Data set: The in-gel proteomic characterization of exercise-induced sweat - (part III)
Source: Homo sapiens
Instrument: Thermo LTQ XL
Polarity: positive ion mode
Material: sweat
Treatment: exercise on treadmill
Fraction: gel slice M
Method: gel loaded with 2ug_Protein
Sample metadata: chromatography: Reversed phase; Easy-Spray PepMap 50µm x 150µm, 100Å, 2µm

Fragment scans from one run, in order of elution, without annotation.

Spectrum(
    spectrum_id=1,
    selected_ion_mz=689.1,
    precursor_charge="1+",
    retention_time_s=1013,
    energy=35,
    peak_list={670.5: 100, 671.4: 95, 403.4: 36, 414.2: 29, 560.4: 27, 653.4: 24, 518.3: 22, 652.3: 22, 404.9: 22, 575.0: 21, 672.4: 20, 301.1: 19, 386.2: 17, 680.2: 14, 368.1: 14, 421.2: 13, 542.5: 12, 629.3: 10, 557.6: 10, 667.1: 10, 420.5: 8, 654.4: 7, 573.9: 7, 396.3: 7, 312.2: 7, 635.7: 7, 456.5: 7, 415.3: 7}
)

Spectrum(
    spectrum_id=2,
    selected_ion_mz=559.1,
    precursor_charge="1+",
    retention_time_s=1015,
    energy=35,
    peak_list={291.0: 100, 541.2: 10, 499.4: 9, 549.5: 5, 445.0: 4, 542.4: 3}
)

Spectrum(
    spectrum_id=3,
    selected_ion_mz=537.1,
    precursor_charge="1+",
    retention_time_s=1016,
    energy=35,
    peak_list={519.3: 100, 269.0: 81, 477.3: 39, 252.1: 38, 381.3: 19, 520.3: 9, 251.1: 9, 527.7: 5, 160.1: 3}
)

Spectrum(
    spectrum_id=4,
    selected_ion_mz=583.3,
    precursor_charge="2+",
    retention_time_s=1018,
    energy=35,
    peak_list={566.2: 100, 534.0: 28, 733.5: 23, 565.4: 21, 574.4: 16, 646.5: 16, 880.6: 15, 496.5: 13, 454.3: 9, 440.9: 8, 1019.6: 8, 505.4: 7, 575.0: 7, 563.0: 7, 734.5: 6, 881.6: 5, 564.5: 4, 1001.6: 4, 548.2: 4, 518.4: 4, 476.1: 4, 286.1: 3, 647.4: 3}
)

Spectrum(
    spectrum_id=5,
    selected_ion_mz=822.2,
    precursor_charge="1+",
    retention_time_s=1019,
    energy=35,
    peak_list={553.3: 100, 804.5: 61, 803.5: 36, 724.1: 23, 723.3: 21, 493.4: 15, 422.4: 13, 554.2: 11, 802.4: 10, 787.4: 10, 801.4: 9, 786.4: 6, 707.4: 6, 785.6: 6, 536.4: 6, 708.2: 5, 805.4: 5, 724.8: 5, 705.8: 5, 774.8: 5, 688.1: 5, 679.3: 5, 773.2: 4, 793.5: 4, 551.2: 4, 750.4: 4, 722.6: 4, 762.3: 4}
)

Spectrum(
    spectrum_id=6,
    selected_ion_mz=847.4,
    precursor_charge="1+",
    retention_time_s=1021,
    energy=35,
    peak_list={829.6: 100, 830.5: 35, 803.5: 29, 544.3: 20, 455.3: 18, 828.9: 15, 345.3: 9, 811.5: 8, 701.5: 8, 604.4: 7, 805.4: 7, 785.5: 6, 327.2: 6, 526.3: 6, 527.4: 6, 817.5: 6, 786.4: 6, 799.6: 6, 718.6: 5, 812.5: 5, 437.2: 5, 503.5: 4, 326.4: 4, 375.3: 4, 787.5: 3, 509.1: 3, 425.2: 3, 586.4: 3}
)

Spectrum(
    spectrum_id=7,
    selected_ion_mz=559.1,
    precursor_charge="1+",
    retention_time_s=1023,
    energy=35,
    peak_list={291.2: 100, 541.3: 12, 499.3: 11, 345.3: 9, 540.4: 5, 542.3: 3}
)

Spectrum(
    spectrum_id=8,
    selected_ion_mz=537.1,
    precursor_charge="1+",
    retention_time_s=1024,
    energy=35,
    peak_list={519.4: 100, 269.0: 55, 477.3: 43, 252.1: 25, 381.3: 20, 518.6: 10, 520.3: 10, 251.1: 6, 476.4: 3}
)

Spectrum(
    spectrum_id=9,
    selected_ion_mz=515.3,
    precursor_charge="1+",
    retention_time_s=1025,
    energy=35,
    peak_list={498.4: 100, 257.1: 70, 481.5: 66, 175.1: 53, 480.4: 49, 242.1: 48, 497.5: 36, 341.2: 22, 274.2: 20, 225.0: 15, 368.3: 12, 367.3: 12, 385.3: 12, 271.2: 10, 158.1: 9, 463.3: 8, 382.3: 8, 214.1: 8, 402.3: 7, 473.5: 6, 325.3: 6, 208.1: 5, 324.3: 5, 323.3: 4, 420.4: 4, 479.5: 3}
)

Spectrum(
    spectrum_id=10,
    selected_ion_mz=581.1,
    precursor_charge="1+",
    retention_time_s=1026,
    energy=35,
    peak_list={563.3: 100, 564.2: 67, 562.7: 55, 560.9: 46, 545.1: 31, 504.6: 17, 293.0: 17, 312.0: 16, 546.2: 15, 313.0: 14, 311.0: 10, 310.1: 9, 331.1: 8, 520.3: 8, 309.1: 6, 571.7: 6, 528.0: 6, 446.5: 5, 549.9: 4, 528.6: 4, 521.3: 4, 295.1: 4, 527.3: 3, 558.8: 3}
)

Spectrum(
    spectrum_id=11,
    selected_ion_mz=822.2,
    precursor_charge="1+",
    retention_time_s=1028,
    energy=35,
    peak_list={553.3: 100, 804.4: 62, 723.4: 22, 801.6: 13, 493.4: 12, 803.3: 12, 785.9: 12, 687.3: 11, 724.2: 10, 805.3: 8, 422.4: 8, 787.0: 7, 772.8: 6, 554.4: 6, 800.4: 5, 798.5: 4, 438.4: 4, 787.7: 4, 536.4: 4, 701.6: 4, 791.6: 4, 758.1: 4, 797.6: 4, 758.8: 4, 768.8: 3, 664.1: 3, 706.0: 3}
)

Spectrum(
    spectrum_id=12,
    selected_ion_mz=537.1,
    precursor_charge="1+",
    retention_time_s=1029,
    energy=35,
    peak_list={519.4: 100, 477.5: 41, 269.0: 33, 381.3: 19, 252.1: 19, 520.5: 7, 251.0: 3}
)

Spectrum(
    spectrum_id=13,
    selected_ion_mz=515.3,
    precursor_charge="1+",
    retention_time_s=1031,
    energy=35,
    peak_list={498.4: 100, 257.2: 73, 481.4: 67, 175.1: 50, 480.4: 50, 242.1: 47, 497.5: 31, 341.2: 22, 274.2: 20, 225.0: 17, 368.2: 13, 367.2: 12, 271.1: 11, 385.3: 10, 158.1: 8, 214.1: 7, 382.2: 7, 402.3: 7, 325.2: 6, 324.2: 6, 463.4: 6, 208.2: 5, 473.3: 5, 323.2: 5, 384.6: 4, 420.4: 3, 169.2: 3, 306.2: 3}
)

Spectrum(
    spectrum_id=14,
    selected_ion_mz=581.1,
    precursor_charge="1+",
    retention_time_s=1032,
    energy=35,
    peak_list={504.6: 100, 563.1: 72, 564.1: 43, 528.0: 25, 561.2: 22, 562.3: 18, 545.1: 13, 528.7: 12, 293.0: 9, 546.1: 8, 312.0: 8, 313.0: 8, 560.5: 7, 520.4: 7, 311.1: 7, 331.1: 5, 571.6: 4, 310.2: 4, 544.3: 4, 569.0: 3, 309.1: 3, 295.0: 3}
)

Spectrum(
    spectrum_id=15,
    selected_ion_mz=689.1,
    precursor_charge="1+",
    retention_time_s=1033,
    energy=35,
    peak_list={670.5: 100, 671.5: 93, 653.4: 40, 403.4: 37, 652.5: 29, 672.4: 28, 560.6: 23, 669.1: 18, 386.3: 17, 414.3: 16, 301.2: 15, 369.2: 15, 654.5: 15, 628.4: 15, 629.2: 14, 645.9: 14, 312.1: 14, 421.0: 13, 524.4: 13, 627.5: 11, 635.5: 11, 275.2: 10, 396.3: 10, 636.2: 10, 543.5: 9, 518.4: 9, 575.2: 9, 404.4: 8}
)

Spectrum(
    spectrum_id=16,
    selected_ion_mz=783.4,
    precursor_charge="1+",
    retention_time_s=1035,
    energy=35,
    peak_list={765.6: 100, 764.7: 48, 718.5: 31, 747.4: 15, 748.7: 14, 717.3: 12, 653.7: 11, 763.2: 11, 740.8: 9, 752.2: 9, 766.6: 8, 654.5: 8, 755.5: 8, 685.5: 8, 753.1: 8, 769.2: 8, 669.1: 7, 668.3: 7, 738.6: 6, 693.2: 6, 636.9: 6, 700.7: 6, 667.3: 5, 655.6: 5, 719.5: 5, 710.0: 5, 564.4: 5, 722.7: 4}
)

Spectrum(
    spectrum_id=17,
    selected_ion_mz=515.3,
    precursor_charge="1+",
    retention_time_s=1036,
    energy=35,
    peak_list={498.4: 100, 257.1: 73, 481.4: 57, 175.1: 56, 480.6: 52, 242.1: 49, 497.5: 36, 341.2: 22, 274.2: 18, 225.2: 13, 367.3: 12, 385.3: 12, 271.3: 11, 158.1: 10, 368.3: 9, 479.8: 7, 214.2: 7, 402.3: 6, 382.2: 6, 463.4: 6, 420.3: 5, 325.3: 5, 208.1: 5, 473.4: 5, 324.3: 5, 323.1: 4, 224.5: 4, 469.5: 4}
)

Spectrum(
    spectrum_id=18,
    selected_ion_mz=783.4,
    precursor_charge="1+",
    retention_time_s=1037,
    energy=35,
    peak_list={765.4: 100, 764.4: 37, 766.4: 37, 685.2: 22, 718.5: 21, 747.5: 20, 654.5: 19, 719.4: 15, 668.9: 14, 655.4: 13, 774.2: 13, 763.1: 13, 738.7: 10, 748.5: 9, 670.2: 9, 717.8: 9, 663.0: 8, 757.0: 8, 755.0: 8, 739.5: 7, 746.5: 7, 722.2: 7, 438.4: 6, 753.0: 6, 775.1: 5, 606.8: 5, 678.7: 5, 515.3: 5}
)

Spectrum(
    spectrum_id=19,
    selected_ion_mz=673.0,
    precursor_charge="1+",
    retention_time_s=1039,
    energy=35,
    peak_list={405.1: 100, 655.3: 39, 444.4: 18, 315.2: 17, 307.1: 13, 656.4: 11, 613.4: 11, 654.3: 9, 443.4: 9, 638.6: 8, 333.1: 8, 425.4: 7, 650.9: 7, 544.5: 7, 470.3: 6, 459.4: 5, 258.2: 5, 461.0: 5, 628.4: 5, 527.4: 5, 657.3: 4, 451.4: 4, 341.3: 4, 553.5: 4, 509.3: 4, 441.8: 3, 637.6: 3, 652.2: 3}
)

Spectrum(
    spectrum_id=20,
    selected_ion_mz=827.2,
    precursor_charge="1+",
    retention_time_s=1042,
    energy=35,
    peak_list={809.4: 100, 808.4: 41, 729.1: 23, 810.5: 21, 713.2: 21, 712.3: 18, 807.2: 16, 791.2: 15, 762.4: 15, 557.2: 13, 777.9: 12, 728.1: 11, 692.5: 11, 691.5: 9, 792.3: 9, 790.4: 9, 800.8: 9, 772.7: 8, 806.2: 7, 558.2: 7, 763.5: 7, 627.5: 7, 784.7: 6, 767.4: 5, 698.5: 5, 693.5: 5, 534.3: 5, 559.1: 5}
)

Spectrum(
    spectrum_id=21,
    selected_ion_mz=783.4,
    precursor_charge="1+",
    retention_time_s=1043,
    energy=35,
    peak_list={765.5: 100, 764.5: 50, 718.5: 25, 685.1: 18, 748.5: 17, 766.6: 16, 636.5: 12, 717.9: 10, 654.5: 9, 606.0: 8, 731.3: 8, 668.8: 8, 655.3: 7, 705.2: 7, 763.4: 7, 514.9: 6, 719.5: 6, 747.2: 6, 646.6: 6, 692.9: 6, 680.0: 6, 596.2: 6, 762.7: 5, 700.6: 5, 773.6: 5, 743.0: 5, 670.6: 5, 421.2: 5}
)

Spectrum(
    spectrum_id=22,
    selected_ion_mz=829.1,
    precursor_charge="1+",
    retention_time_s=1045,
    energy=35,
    peak_list={811.4: 100, 812.5: 64, 808.3: 41, 559.5: 37, 810.5: 28, 730.6: 23, 793.9: 17, 807.0: 15, 769.4: 15, 768.6: 11, 792.8: 11, 803.0: 9, 807.6: 8, 785.4: 8, 714.6: 8, 515.6: 7, 414.4: 7, 809.5: 6, 794.7: 5, 764.5: 5, 560.6: 5, 731.4: 5, 767.6: 5, 786.8: 5, 713.5: 5, 776.8: 5, 765.5: 4, 535.3: 4}
)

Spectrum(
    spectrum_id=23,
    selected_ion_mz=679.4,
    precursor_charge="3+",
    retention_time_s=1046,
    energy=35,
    peak_list={662.5: 100, 661.6: 43, 497.4: 31, 645.5: 23, 226.2: 22, 619.5: 13, 463.5: 13, 523.4: 11, 660.4: 9, 487.4: 9, 410.9: 9, 394.2: 8, 272.2: 8, 522.3: 8, 291.1: 8, 505.3: 7, 480.4: 6, 644.6: 4, 212.2: 4, 617.3: 4, 658.9: 3, 255.1: 3}
)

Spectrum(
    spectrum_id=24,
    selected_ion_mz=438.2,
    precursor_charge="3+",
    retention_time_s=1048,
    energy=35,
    peak_list={537.5: 100, 240.2: 68, 421.2: 43, 420.3: 41, 429.0: 26, 377.2: 25, 560.4: 23, 461.2: 18, 311.2: 13, 304.1: 13, 426.8: 12, 673.4: 12, 395.0: 12, 318.1: 11, 393.0: 10, 350.0: 9, 404.2: 9, 347.0: 8, 873.4: 8, 211.1: 7, 640.4: 7, 429.9: 7, 320.9: 7, 241.2: 6, 310.2: 6, 210.1: 6, 358.1: 6, 419.5: 6}
)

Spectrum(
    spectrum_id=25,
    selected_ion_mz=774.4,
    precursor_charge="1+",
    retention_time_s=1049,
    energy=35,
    peak_list={345.3: 100, 756.7: 64, 757.6: 45, 755.8: 43, 299.2: 14, 412.1: 12, 764.9: 9, 327.3: 9, 738.5: 8, 458.5: 7, 676.2: 7, 712.6: 7, 659.7: 6, 739.5: 5, 281.2: 5, 457.3: 5, 753.0: 4, 730.2: 4, 559.4: 4, 713.7: 4, 430.3: 3, 737.7: 3, 660.7: 3, 668.2: 3, 258.3: 3, 729.6: 3, 610.4: 3}
)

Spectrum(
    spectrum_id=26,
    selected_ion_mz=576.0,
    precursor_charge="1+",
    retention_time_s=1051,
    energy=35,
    peak_list={308.1: 100, 307.1: 78, 558.1: 23, 559.0: 19, 290.1: 18, 557.4: 13, 541.1: 8, 198.1: 3}
)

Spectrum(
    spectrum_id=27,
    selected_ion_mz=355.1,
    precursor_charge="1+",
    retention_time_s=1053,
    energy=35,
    peak_list={266.9: 100, 284.9: 18, 337.3: 13, 338.2: 4, 336.3: 4, 339.3: 4}
)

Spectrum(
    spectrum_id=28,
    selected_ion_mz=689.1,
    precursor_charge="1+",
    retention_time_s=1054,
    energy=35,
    peak_list={670.5: 100, 671.5: 95, 672.5: 30, 653.3: 25, 652.4: 23, 559.7: 16, 628.4: 16, 669.4: 13, 674.1: 13, 403.4: 13, 542.4: 12, 654.2: 12, 656.9: 11, 645.3: 11, 574.6: 11, 414.2: 10, 679.3: 10, 629.3: 9, 658.6: 9, 590.6: 9, 396.2: 8, 553.8: 8, 557.7: 8, 644.2: 7, 405.2: 7, 307.3: 7, 386.5: 7, 680.4: 7}
)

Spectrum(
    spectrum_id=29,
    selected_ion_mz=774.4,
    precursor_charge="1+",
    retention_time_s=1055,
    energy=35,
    peak_list={345.3: 100, 756.5: 98, 757.5: 71, 755.6: 43, 412.2: 14, 299.1: 12, 327.3: 10, 764.8: 10, 660.3: 10, 281.1: 9, 739.5: 8, 729.9: 8, 738.5: 8, 458.3: 8, 667.1: 6, 675.8: 6, 559.4: 6, 610.1: 6, 645.5: 5, 712.5: 4, 765.8: 4, 714.4: 4, 746.9: 4, 709.6: 4, 653.3: 4, 713.4: 4, 482.5: 4, 506.0: 4}
)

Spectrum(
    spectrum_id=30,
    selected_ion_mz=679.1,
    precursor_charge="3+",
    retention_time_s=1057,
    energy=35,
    peak_list={662.5: 100, 661.5: 39, 497.5: 27, 645.5: 24, 226.1: 22, 660.7: 17, 619.5: 11, 487.5: 10, 523.5: 10, 394.3: 10, 463.4: 9, 480.5: 7, 272.1: 7, 522.4: 6, 505.3: 5, 617.5: 5, 643.2: 5, 411.2: 5, 644.4: 5, 212.0: 4, 291.1: 4, 582.5: 3, 437.4: 3, 402.4: 3}
)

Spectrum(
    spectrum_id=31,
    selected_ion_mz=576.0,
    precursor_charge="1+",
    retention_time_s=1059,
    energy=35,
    peak_list={308.1: 100, 307.1: 79, 557.9: 34, 559.1: 17, 290.0: 16, 541.1: 6, 198.1: 4}
)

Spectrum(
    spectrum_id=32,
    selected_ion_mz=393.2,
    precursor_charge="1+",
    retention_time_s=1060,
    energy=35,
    peak_list={147.0: 100, 294.2: 83, 295.1: 57, 130.1: 44, 375.2: 42, 219.2: 34, 129.1: 28, 247.2: 23, 376.1: 21, 276.2: 16, 293.0: 16, 358.4: 15, 374.5: 14, 120.0: 10, 330.2: 9, 365.2: 9, 383.5: 9, 384.4: 7, 336.2: 5, 357.5: 5, 265.1: 5, 348.1: 5, 349.1: 3, 364.3: 3, 291.6: 3}
)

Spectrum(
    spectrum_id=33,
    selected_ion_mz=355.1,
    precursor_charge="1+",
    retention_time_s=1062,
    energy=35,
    peak_list={267.1: 100, 284.9: 16, 337.1: 13, 339.0: 4, 338.0: 4, 336.3: 4}
)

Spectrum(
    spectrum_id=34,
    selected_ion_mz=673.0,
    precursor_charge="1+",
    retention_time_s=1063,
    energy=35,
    peak_list={405.0: 100, 655.4: 58, 654.4: 46, 613.3: 23, 656.5: 14, 663.7: 12, 638.3: 12, 637.0: 10, 443.8: 8, 664.3: 7, 629.3: 7, 652.2: 6, 630.7: 6, 307.1: 6, 653.1: 6, 650.4: 6, 651.2: 5, 459.3: 5, 612.5: 5, 547.1: 4, 539.9: 4, 644.2: 4, 614.1: 4, 553.4: 4, 422.2: 4, 439.2: 4, 546.3: 4, 559.8: 4}
)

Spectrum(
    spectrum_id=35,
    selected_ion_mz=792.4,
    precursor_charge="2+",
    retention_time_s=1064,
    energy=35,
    peak_list={774.7: 100, 574.5: 100, 931.6: 69, 773.8: 50, 746.6: 41, 645.4: 38, 992.6: 34, 1010.5: 31, 932.6: 26, 765.8: 21, 838.5: 20, 575.5: 19, 921.5: 18, 534.8: 18, 635.4: 18, 770.6: 17, 775.6: 17, 761.4: 16, 874.7: 15, 1068.6: 14, 771.8: 14, 628.9: 13, 710.3: 13, 1011.6: 13, 993.7: 12, 653.4: 12, 693.7: 12, 743.3: 11}
)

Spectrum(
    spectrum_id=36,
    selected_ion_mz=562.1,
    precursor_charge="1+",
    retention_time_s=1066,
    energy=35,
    peak_list={293.0: 100, 543.8: 14, 294.1: 6, 275.1: 5}
)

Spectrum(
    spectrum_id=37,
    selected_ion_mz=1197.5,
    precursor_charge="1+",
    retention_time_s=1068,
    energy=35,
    peak_list={1179.7: 100, 883.6: 54, 1161.6: 41, 796.5: 37, 739.5: 19, 462.4: 17, 1083.6: 16, 1178.9: 13, 1033.5: 13, 996.6: 12, 682.5: 12, 625.4: 10, 976.6: 8, 865.5: 8, 778.4: 8, 518.4: 7, 1162.7: 7, 1015.6: 7, 826.6: 6, 1176.9: 6, 1069.5: 6, 718.5: 6, 700.4: 6, 405.4: 6, 1065.7: 6, 844.5: 6, 919.7: 5, 461.2: 5}
)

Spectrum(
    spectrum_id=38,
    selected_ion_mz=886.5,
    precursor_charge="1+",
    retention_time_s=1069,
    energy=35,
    peak_list={558.4: 100, 672.5: 44, 636.4: 34, 653.4: 25, 868.5: 21, 635.3: 20, 618.5: 19, 325.1: 18, 842.5: 12, 540.4: 11, 740.4: 10, 655.4: 9, 869.6: 9, 340.2: 9, 523.5: 8, 439.5: 8, 722.5: 7, 654.4: 7, 723.5: 7, 333.2: 6, 408.3: 6, 522.4: 6, 705.5: 5, 619.4: 5, 851.7: 5, 412.3: 5, 554.5: 5, 867.4: 4}
)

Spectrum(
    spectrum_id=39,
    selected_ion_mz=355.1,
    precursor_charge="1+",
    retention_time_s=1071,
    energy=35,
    peak_list={267.0: 100, 285.0: 16, 337.1: 14, 338.1: 5, 284.3: 4, 339.0: 4}
)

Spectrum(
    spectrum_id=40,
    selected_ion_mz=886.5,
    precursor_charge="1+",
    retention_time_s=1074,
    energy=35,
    peak_list={558.4: 100, 672.4: 40, 636.4: 34, 653.4: 24, 868.6: 19, 635.4: 18, 618.4: 16, 325.2: 16, 842.6: 12, 540.4: 11, 869.6: 10, 655.5: 9, 439.2: 8, 740.5: 8, 523.4: 7, 340.2: 7, 722.4: 6, 723.4: 6, 333.3: 6, 522.4: 6, 705.5: 5, 654.5: 5, 408.3: 5, 619.3: 5, 537.4: 5, 554.4: 4, 851.6: 4, 867.6: 4}
)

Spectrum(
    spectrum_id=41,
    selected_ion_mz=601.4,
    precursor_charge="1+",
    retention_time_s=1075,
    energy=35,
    peak_list={583.3: 100, 431.3: 97, 370.2: 42, 584.1: 37, 299.1: 34, 566.5: 31, 398.3: 31, 437.4: 24, 427.3: 21, 374.3: 19, 204.1: 18, 317.3: 17, 582.6: 16, 410.3: 15, 356.2: 14, 455.2: 14, 353.5: 14, 565.6: 13, 352.9: 11, 592.5: 11, 271.1: 10, 339.3: 9, 285.1: 9, 473.2: 9, 413.3: 8, 211.2: 7, 282.2: 7, 186.1: 7}
)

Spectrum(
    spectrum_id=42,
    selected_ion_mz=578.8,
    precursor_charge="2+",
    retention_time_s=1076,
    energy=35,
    peak_list={542.5: 100, 1083.6: 34, 873.6: 18, 560.3: 11, 561.2: 10, 1084.7: 9, 310.0: 8, 308.1: 7, 569.9: 7, 309.0: 7, 673.5: 5, 507.0: 5, 696.5: 5, 461.4: 4, 211.0: 4, 953.5: 4, 874.6: 4, 307.0: 3, 284.1: 3}
)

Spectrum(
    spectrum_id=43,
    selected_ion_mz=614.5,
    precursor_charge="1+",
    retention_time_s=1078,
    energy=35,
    peak_list={596.6: 100, 468.4: 73, 486.4: 40, 355.3: 25, 450.4: 20, 373.3: 19, 337.3: 19, 440.4: 18, 595.8: 16, 197.2: 8, 438.0: 6, 242.1: 6, 345.9: 5, 433.3: 4, 327.2: 4, 338.4: 4, 451.4: 4, 224.2: 4, 320.4: 3, 260.2: 3}
)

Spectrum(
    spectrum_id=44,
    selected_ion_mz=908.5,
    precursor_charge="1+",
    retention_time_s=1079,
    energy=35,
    peak_list={780.5: 100, 890.6: 27, 864.6: 17, 736.5: 13, 891.6: 10, 639.3: 10, 889.7: 8, 762.5: 8, 647.5: 7, 864.0: 4, 638.3: 4, 872.8: 4, 675.4: 4, 623.5: 3}
)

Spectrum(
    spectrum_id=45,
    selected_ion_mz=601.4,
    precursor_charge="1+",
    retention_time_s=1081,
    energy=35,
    peak_list={583.4: 100, 431.4: 88, 370.2: 35, 299.1: 30, 398.2: 29, 566.6: 28, 427.2: 21, 437.5: 21, 582.7: 17, 584.3: 17, 353.3: 17, 455.2: 16, 374.4: 16, 204.2: 15, 356.3: 13, 317.2: 13, 410.4: 12, 565.6: 11, 271.2: 9, 285.1: 8, 413.3: 7, 282.2: 6, 339.2: 6, 239.1: 6, 328.3: 6, 409.7: 6, 228.0: 6, 352.6: 5}
)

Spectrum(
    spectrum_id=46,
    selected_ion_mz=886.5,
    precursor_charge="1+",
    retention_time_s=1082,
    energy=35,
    peak_list={558.4: 100, 672.6: 38, 636.4: 33, 653.4: 26, 868.6: 23, 635.4: 20, 618.4: 17, 325.3: 16, 540.3: 12, 842.6: 12, 869.6: 11, 740.4: 10, 867.8: 8, 722.4: 8, 439.3: 7, 522.3: 7, 705.5: 7, 340.2: 7, 655.5: 7, 333.2: 6, 523.5: 6, 654.6: 6, 723.5: 6, 408.3: 6, 554.3: 5, 412.4: 5, 672.0: 5, 422.4: 5}
)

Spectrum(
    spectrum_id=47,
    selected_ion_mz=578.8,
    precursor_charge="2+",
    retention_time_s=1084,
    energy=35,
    peak_list={542.6: 100, 1083.7: 32, 561.2: 21, 310.0: 17, 560.2: 17, 873.6: 17, 308.1: 16, 309.1: 14, 1084.8: 10, 570.1: 10, 307.2: 7, 507.0: 6, 673.4: 6, 696.5: 5, 953.5: 5, 562.2: 4, 874.6: 4, 559.4: 4, 211.1: 4, 461.2: 3, 293.0: 3}
)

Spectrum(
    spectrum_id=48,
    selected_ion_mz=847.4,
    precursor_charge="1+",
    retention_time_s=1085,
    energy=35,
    peak_list={829.6: 100, 828.9: 42, 830.5: 40, 803.4: 30, 544.3: 23, 455.3: 16, 718.5: 15, 811.5: 15, 526.3: 11, 799.5: 10, 701.4: 10, 604.5: 9, 345.2: 8, 786.4: 8, 785.6: 8, 749.2: 8, 327.2: 8, 812.5: 7, 805.5: 6, 817.5: 5, 787.4: 5, 732.9: 5, 326.2: 5, 503.4: 5, 586.4: 5, 527.4: 4, 473.3: 4, 748.5: 4}
)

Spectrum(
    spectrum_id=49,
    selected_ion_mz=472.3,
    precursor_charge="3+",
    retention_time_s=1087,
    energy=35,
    peak_list={644.2: 100, 460.8: 44, 593.7: 35, 455.1: 29, 604.5: 27, 454.1: 23, 536.4: 18, 423.5: 18, 649.2: 15, 358.0: 15, 635.2: 13, 570.4: 13, 553.4: 9, 537.1: 8, 463.2: 8, 732.6: 7, 605.5: 6, 244.3: 6, 683.5: 6, 303.0: 6, 406.2: 5, 517.5: 5, 584.8: 5, 453.3: 5, 626.5: 5, 443.1: 5, 397.6: 4, 449.7: 4}
)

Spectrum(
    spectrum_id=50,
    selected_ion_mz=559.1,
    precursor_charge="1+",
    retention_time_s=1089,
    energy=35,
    peak_list={291.3: 100, 540.4: 84, 499.3: 78, 541.4: 71, 333.2: 45, 325.1: 42, 226.1: 41, 523.4: 33, 445.0: 32, 412.2: 27, 465.2: 22, 549.6: 21, 444.0: 20, 550.6: 17, 430.3: 16, 290.6: 15, 522.6: 15, 524.4: 14, 461.1: 13, 394.3: 13, 542.4: 13, 307.0: 11, 479.3: 10, 326.2: 9, 440.3: 9, 308.1: 8, 471.4: 8, 334.3: 8}
)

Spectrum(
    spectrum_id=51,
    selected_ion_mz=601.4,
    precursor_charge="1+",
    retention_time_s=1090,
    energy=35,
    peak_list={583.5: 100, 431.4: 65, 370.2: 28, 299.1: 21, 566.4: 20, 398.2: 20, 582.7: 17, 427.2: 17, 437.3: 16, 204.2: 13, 353.2: 12, 455.4: 11, 374.3: 11, 410.3: 10, 317.3: 10, 565.6: 10, 356.3: 10, 285.1: 6, 271.1: 6, 339.3: 6, 282.1: 5, 530.4: 5, 413.3: 5, 239.1: 5, 211.2: 4, 473.3: 4, 328.3: 4, 186.1: 4}
)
